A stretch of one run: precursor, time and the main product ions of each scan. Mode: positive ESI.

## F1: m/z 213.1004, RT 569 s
HIGH (over 40%): 84.9595, 139.0227, 163.0163, 213.0995 | MID (10 to 40%): 67.0559, 68.9837, 69.0711, 109.1009, 120.9608, 147.0238, 151.0203, 151.0760, 162.9033, 162.9313, 177.0313, 177.0772, 194.9362, 194.9854, 195.0874 | LOW (up to 10%): 102.0559, 105.0057, 115.9634, 116.9312, 120.0124, 133.0225, 133.0835, 139.0566, 143.0184, 145.9638, 149.0833, 149.9422, 150.9626, 165.0723, 182.9347, 185.1055

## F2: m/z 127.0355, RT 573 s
HIGH (over 40%): 109.1005, 127.0349 | MID (10 to 40%): 70.9803, 95.0081, 99.1201, 109.0233 | LOW (up to 10%): 69.0718, 71.0477, 75.0028, 108.9543

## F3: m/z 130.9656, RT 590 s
HIGH (over 40%): 84.9599, 130.9662 | MID (10 to 40%): 114.9660 | LOW (up to 10%): 86.9704, 98.9348

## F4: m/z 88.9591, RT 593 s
HIGH (over 40%): 59.0070, 60.9876, 71.9312, 72.9357 | MID (10 to 40%): 55.9326, 56.9416, 57.0314, 59.0317, 74.9535 | LOW (up to 10%): 60.9511

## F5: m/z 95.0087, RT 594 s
HIGH (over 40%): 62.9819, 76.9965 | MID (10 to 40%): 60.9848, 75.0041, 81.9673 | LOW (up to 10%): 84.9592

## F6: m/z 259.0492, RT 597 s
HIGH (over 40%): 84.9601 | MID (10 to 40%): 73.0653, 194.9071, 199.0818, 231.1071, 259.0468 | LOW (up to 10%): 96.9918, 112.9929, 136.8733, 151.0077, 152.8711, 153.0047, 153.0228, 157.0358, 167.1043, 171.0856, 176.8979, 180.9513, 183.0339, 194.8584, 194.9357, 198.9389, 199.9051, 208.9362, 208.9742, 213.0938, 215.1387

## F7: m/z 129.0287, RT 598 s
HIGH (over 40%): 97.0037 | MID (10 to 40%): 56.9422, 68.9816, 79.0133, 84.9600, 100.9319 | LOW (up to 10%): 62.9812, 85.0136, 85.0209, 94.9870, 101.0164, 101.9518

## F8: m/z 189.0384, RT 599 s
HIGH (over 40%): 84.9581, 85.0222, 127.9660, 156.9677 | MID (10 to 40%): 70.9807, 100.9501, 112.8987, 114.9497, 117.0753, 127.0032, 143.0421, 144.0436, 160.9335 | LOW (up to 10%): 127.9884, 146.0563, 164.2070, 172.9990

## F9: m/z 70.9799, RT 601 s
HIGH (over 40%): 70.9802, 71.0487 | LOW (up to 10%): 71.0801, 71.2475, 71.3090

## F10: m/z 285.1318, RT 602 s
HIGH (over 40%): 203.9551, 285.1310 | MID (10 to 40%): 67.0521, 107.0849, 127.0256, 151.1091, 206.9400, 206.9800, 206.9981, 210.9065, 210.9873, 221.0867, 228.9331, 231.9586, 234.9102, 234.9457, 238.9236, 267.0112 | LOW (up to 10%): 110.8933, 111.0799, 127.0698, 135.0431, 135.0656, 140.1365, 167.9538, 174.9476, 180.9531, 185.0406, 187.1669, 216.9367, 220.8490, 231.9745, 244.9647, 249.2258, 252.9113, 253.0256

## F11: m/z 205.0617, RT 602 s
HIGH (over 40%): 172.9849, 187.0014, 205.0602 | LOW (up to 10%): 84.9596, 90.9725, 159.0192, 166.0936, 186.9774, 188.0028, 188.9664, 195.9161, 202.9750

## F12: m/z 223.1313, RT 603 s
HIGH (over 40%): 84.9597 | MID (10 to 40%): 102.9641, 141.0643, 144.9598, 144.9747, 151.9990, 158.9608, 160.9754, 172.9317, 173.0469, 178.9840, 186.9072, 190.9098, 190.9439, 191.1052, 203.0282, 205.0967, 218.8901, 223.1283 | LOW (up to 10%): 142.9863, 150.0915, 166.9964, 172.1682, 197.1931

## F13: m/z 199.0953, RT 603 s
HIGH (over 40%): 84.9599, 134.9422 | MID (10 to 40%): 90.9920, 98.9772, 106.9753, 113.0441, 117.0290, 120.9507, 120.9901, 135.0227, 136.9878, 137.0335, 138.9607, 166.9375, 166.9601, 167.0549 | LOW (up to 10%): 59.0501, 85.0428, 105.0086, 113.0598, 116.9307, 124.9399, 138.9830, 148.9638, 150.9640, 151.0024, 154.9438, 168.9820, 193.0138

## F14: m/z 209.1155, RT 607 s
HIGH (over 40%): 84.9595, 190.9629, 191.0100, 209.1161 | MID (10 to 40%): 88.9784, 90.0251, 111.9942, 130.9503, 137.0173, 144.9357, 164.9718, 172.9583, 176.9620, 180.9053, 182.9049, 190.9394, 194.9725 | LOW (up to 10%): 129.1576, 146.9307, 158.9765, 162.9699, 163.0226, 191.9387, 192.8545

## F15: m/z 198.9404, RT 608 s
HIGH (over 40%): 84.9600 | MID (10 to 40%): 88.9523, 96.9969, 120.9519, 122.9671, 125.0825, 130.9672, 134.9405, 135.0205, 150.9678, 150.9981, 152.8995, 155.9494, 157.9087, 166.9377, 169.0347, 180.8989, 180.9871, 181.0673 | LOW (up to 10%): 56.9650, 69.0675, 79.0503, 83.0200, 95.0063, 98.9625, 111.0403, 116.9340, 126.9855, 136.9867, 138.9646, 157.9341, 166.9597, 168.9641, 180.8632, 180.9732

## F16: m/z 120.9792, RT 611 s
HIGH (over 40%): 88.9530 | MID (10 to 40%): 84.9591, 92.9826, 102.9721, 103.0078 | LOW (up to 10%): 57.0322, 59.0065, 60.9857, 61.0413, 70.9785, 72.9350, 75.0013, 93.0152, 103.0365

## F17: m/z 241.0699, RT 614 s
HIGH (over 40%): 84.9600, 167.9024, 177.0293, 190.9424 | MID (10 to 40%): 109.1028, 128.9649, 151.0202, 158.9759, 161.0368, 164.9457, 170.9310, 172.9931, 174.9429, 176.9862, 191.0106, 192.9732, 194.8818, 199.9184, 209.0487, 222.9811, 223.0082 | LOW (up to 10%): 154.8226, 161.0206, 162.9732, 165.0926, 167.9717, 174.9688, 190.9811, 193.0042, 199.9550, 204.9039, 208.9160, 208.9683

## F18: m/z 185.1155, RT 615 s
HIGH (over 40%): 122.9683, 136.9850, 166.9976 | MID (10 to 40%): 69.0677, 92.9495, 106.9730, 120.9604, 135.0223, 152.9785, 153.0320, 177.0123, 185.1153 | LOW (up to 10%): 70.9404, 90.9888, 107.0876, 120.9288, 121.1012, 137.0355, 152.9017, 152.9994, 153.0548

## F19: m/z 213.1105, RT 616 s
HIGH (over 40%): 84.9600, 148.9988, 163.0182, 213.1066 | MID (10 to 40%): 72.0783, 78.9828, 94.0392, 133.0058, 134.9418, 134.9646, 135.0106, 147.0198, 147.9417, 148.9580, 150.9623, 162.9679, 167.1402, 177.0329 | LOW (up to 10%): 91.0039, 148.9068, 149.0225, 150.0771, 163.0552, 168.1052, 180.9524, 182.9329, 184.9858, 205.0130

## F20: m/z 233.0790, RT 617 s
HIGH (over 40%): 233.0789 | LOW (up to 10%): 128.9827, 173.0174, 173.0308, 187.0820, 188.9232, 189.0267, 198.9440, 199.9384, 200.9359, 200.9684, 201.0129, 201.0563, 201.0919, 205.0331, 214.9185, 214.9910

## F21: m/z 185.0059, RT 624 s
HIGH (over 40%): 120.9549, 122.9696, 136.9870, 152.9809 | MID (10 to 40%): 56.9634, 84.9578, 88.9527, 90.9924, 105.0087, 106.9720, 121.0015, 135.0201, 140.9738 | LOW (up to 10%): 83.0894, 92.9883, 134.9061, 137.0357, 137.1089, 140.9157, 153.1107, 156.8930, 166.9958, 167.0731, 175.0171

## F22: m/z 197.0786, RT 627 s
HIGH (over 40%): 84.9594, 100.9471, 102.9687, 141.9212, 146.9552, 149.9246 | MID (10 to 40%): 83.0193, 120.9350, 123.0633, 132.9025, 134.9207, 139.0784, 146.9402, 146.9982, 147.0469, 150.9646, 152.9606, 164.9420, 165.0367, 168.9279, 178.9743, 179.0024, 179.0865, 194.9080 | LOW (up to 10%): 54.9373, 75.0093, 96.9939, 98.9588, 100.9711, 102.9919, 134.9687, 141.9673, 141.9814, 152.9854, 154.9566, 176.9616

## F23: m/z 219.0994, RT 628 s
HIGH (over 40%): 84.9588, 140.9848, 168.9913, 200.9244, 200.9808 | MID (10 to 40%): 126.9444, 139.0566, 144.9345, 154.9564, 154.9754, 168.9429, 179.8860, 200.8865, 200.9349, 201.0524 | LOW (up to 10%): 126.9562, 154.9263, 201.8524

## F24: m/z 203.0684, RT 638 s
HIGH (over 40%): 84.9589, 122.9680, 152.9806, 166.9958 | MID (10 to 40%): 105.0313, 108.9627, 110.0245, 127.0049, 136.9832, 138.9637, 154.9778, 157.0545, 170.9907, 171.0101, 184.8976, 184.9978 | LOW (up to 10%): 116.9307, 139.0216, 159.0497

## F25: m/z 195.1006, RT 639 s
HIGH (over 40%): 84.9604 | MID (10 to 40%): 135.0820, 147.0180, 148.9603, 163.0109, 176.9018 | LOW (up to 10%): 85.0102, 87.9551, 99.9746, 102.0355, 108.0211, 116.9296, 119.0107, 121.0036, 130.9490, 133.0061, 136.0488, 158.9780, 163.0357, 166.9563, 169.0140

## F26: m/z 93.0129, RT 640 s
HIGH (over 40%): 93.0127 | MID (10 to 40%): 75.0047, 84.9597 | LOW (up to 10%): 57.0173, 60.9517, 60.9863, 61.0266, 68.9810, 69.9828, 75.0424, 76.9882, 90.9952

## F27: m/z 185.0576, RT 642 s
HIGH (over 40%): 120.9556, 122.9701, 135.0198, 136.9826, 166.9931 | MID (10 to 40%): 55.0525, 58.9608, 83.0138, 92.9515, 121.0026, 121.0285, 126.9995, 127.9649, 152.9815, 154.9833 | LOW (up to 10%): 105.0097, 119.9641, 121.1201, 136.1518, 138.9647, 167.0273

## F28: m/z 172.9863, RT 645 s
HIGH (over 40%): 124.9645, 140.9584, 154.9745 | MID (10 to 40%): 58.9613, 80.9437, 84.9598, 108.9718, 109.1004, 129.0523, 155.9497 | LOW (up to 10%): 57.0703, 71.0489, 76.9272, 100.9512, 109.0651, 110.9410, 114.0233, 116.9291, 122.9138, 122.9489, 123.9436, 137.9209, 138.9877, 143.9718, 155.1114, 157.9378

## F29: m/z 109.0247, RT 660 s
HIGH (over 40%): 79.0141, 109.0246 | MID (10 to 40%): 84.9605 | LOW (up to 10%): 58.0308, 76.9967, 89.0161, 92.9818, 101.9880

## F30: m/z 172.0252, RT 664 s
HIGH (over 40%): 172.0257 | MID (10 to 40%): 130.9514, 140.0215, 140.9123, 154.9746, 155.9456, 155.9622 | LOW (up to 10%): 131.9949, 139.9554, 143.9642, 154.0283, 155.0039, 155.1053, 156.0704

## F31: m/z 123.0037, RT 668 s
HIGH (over 40%): 95.0083, 123.0041 | MID (10 to 40%): 90.9814, 106.9643 | LOW (up to 10%): 62.9808, 92.9887, 94.8979, 103.0357, 104.9650, 106.9878, 108.9443

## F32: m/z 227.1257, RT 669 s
HIGH (over 40%): 194.9342, 194.9648, 227.1269 | MID (10 to 40%): 210.1211, 210.9745 | LOW (up to 10%): 84.9594, 109.1000, 123.0643, 167.0322, 180.9497, 182.0088, 194.9986, 195.0963, 199.0232, 209.0539

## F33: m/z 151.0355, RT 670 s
HIGH (over 40%): 151.0353 | MID (10 to 40%): 86.9614, 103.0127, 118.9886, 133.0259, 134.9745 | LOW (up to 10%): 71.0807, 84.9588, 101.0055, 122.9520, 134.9533, 135.0050

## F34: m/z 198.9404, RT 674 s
HIGH (over 40%): 84.9600 | MID (10 to 40%): 120.9566, 124.9420, 136.9837, 147.0421, 150.9635, 174.9244, 198.9406 | LOW (up to 10%): 68.9821, 72.9392, 81.0685, 88.9494, 91.0016, 105.0088, 106.9756, 116.9343, 122.9434, 134.8960, 135.0183, 137.0178, 137.0358, 150.9446, 152.9466, 154.9483, 156.0101, 166.9429, 166.9559, 168.9854, 170.9445, 170.9811, 180.9706, 181.0110, 181.1037

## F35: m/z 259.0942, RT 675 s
HIGH (over 40%): 84.9597, 124.0755, 138.9112, 180.9633, 190.9381, 194.9062, 194.9368, 198.9405, 208.9366, 216.9084, 259.0947 | MID (10 to 40%): 88.9517, 123.1139, 195.0906, 196.8614, 210.8917, 212.9103, 212.9669, 214.9192, 224.0090, 227.0593, 234.8565 | LOW (up to 10%): 181.0574, 194.9740, 208.9880, 216.9527, 223.1776

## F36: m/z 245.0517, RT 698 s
HIGH (over 40%): 245.0550 | MID (10 to 40%): 194.9330, 212.9684 | LOW (up to 10%): 84.9593, 209.1178, 212.9965, 213.0387, 213.0930, 226.9316, 226.9601, 226.9893, 227.0413, 228.1203, 228.9353, 228.9849

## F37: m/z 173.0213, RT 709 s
HIGH (over 40%): 99.0425, 122.9546, 124.9652, 154.9777 | MID (10 to 40%): 61.0397, 64.9769, 70.0644, 76.9289, 84.9604, 87.0368, 96.9617, 106.9531, 125.0929, 132.9324, 140.9576, 144.9579, 155.0018 | LOW (up to 10%): 61.0110, 71.0832, 95.0817, 109.1031, 129.9647, 136.9664, 155.1384, 171.1893

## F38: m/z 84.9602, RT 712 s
HIGH (over 40%): 84.9597 | MID (10 to 40%): 56.9423, 56.9642 | LOW (up to 10%): 68.0256

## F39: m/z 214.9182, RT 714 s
HIGH (over 40%): 214.9171 | MID (10 to 40%): 84.9602, 182.9394 | LOW (up to 10%): 52.9168, 77.0364, 140.9162, 158.0170, 170.9252, 182.9852, 183.0412, 185.0081, 186.9075, 197.0192, 205.9514

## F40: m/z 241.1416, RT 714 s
HIGH (over 40%): 126.0384, 150.9503, 176.9625, 190.9409, 190.9646, 241.1411 | MID (10 to 40%): 84.9595, 125.0961, 132.9003, 146.9564, 162.9693, 163.0006, 164.9457, 172.9902, 191.0061, 205.0584, 208.9382, 208.9739, 208.9889, 209.1105, 212.9610 | LOW (up to 10%): 126.0724, 126.0944, 132.9215, 154.1358, 176.9893, 192.9177

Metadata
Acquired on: 6545 Q-TOF LC/MS
Study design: Bronchoalveolar lavage fluid from mice with or without induced acute respiratory distress syndrome was analysed by untargeted metabolomics. ARDS mice were treated with engineered extracellular vesicles carrying IL-10 or IL-4, and compared with sham-treated and LPS-only mice and with healthy controls.
Run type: blank
Title: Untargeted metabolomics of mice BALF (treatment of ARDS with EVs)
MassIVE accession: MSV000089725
